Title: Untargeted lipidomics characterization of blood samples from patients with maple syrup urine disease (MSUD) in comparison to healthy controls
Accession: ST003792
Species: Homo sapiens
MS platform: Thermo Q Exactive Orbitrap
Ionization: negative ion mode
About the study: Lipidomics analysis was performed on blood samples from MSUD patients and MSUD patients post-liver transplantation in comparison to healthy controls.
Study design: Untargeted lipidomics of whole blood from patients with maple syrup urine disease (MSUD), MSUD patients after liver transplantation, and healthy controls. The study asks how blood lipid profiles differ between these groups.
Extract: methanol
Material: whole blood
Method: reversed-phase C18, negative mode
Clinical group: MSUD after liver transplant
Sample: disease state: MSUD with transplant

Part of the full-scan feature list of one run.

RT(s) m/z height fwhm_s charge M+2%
289 438.295 8.0e3 4 - -
289 365.343 6.5e3 5 - -
290 808.514 4.6e4 6 1 -
290 832.513 2.5e4 6 1 -
290 762.534 2.4e4 6 1 -
290 834.530 1.5e5 7 1 -
290 836.545 1.3e5 6 1 -
290 760.514 1.4e4 4 1 -
290 201.858 8.7e3 8 - -
290 839.564 3.7e4 6 - -
290 344.959 1.2e4 11 - -
290 814.554 1.1e4 6 - -
290 141.089 9.9e3 13 - -
290 258.901 8.9e3 8 - -
290 142.055 8.7e3 7 - -
290 270.979 8.0e3 7 - -
290 376.907 7.5e3 5 - -
290 348.999 7.3e3 4 - -
290 1399.894 7.3e3 4 - -
290 255.160 6.3e3 6 - -
291 858.526 9.8e3 4 - -
291 234.158 7.9e3 7 - -
291 319.228 6.2e3 6 - -
291 305.069 5.6e3 3 - -
291 247.054 8.9e3 8 - -
291 220.083 6.8e3 5 - -
292 298.932 7.4e3 7 - -
292 463.012 7.1e3 6 - -
292 434.949 6.4e3 6 - -
293 179.070 6.5e3 8 - -
293 272.231 5.8e3 5 - -
293 310.935 6.2e3 7 - -
294 240.059 7.9e3 7 - -
294 152.034 7.3e3 6 - -
294 314.079 5.9e3 2 - -
295 144.074 5.8e3 2 - -
296 299.150 5.1e3 4 - -
297 141.055 5.6e3 7 - -
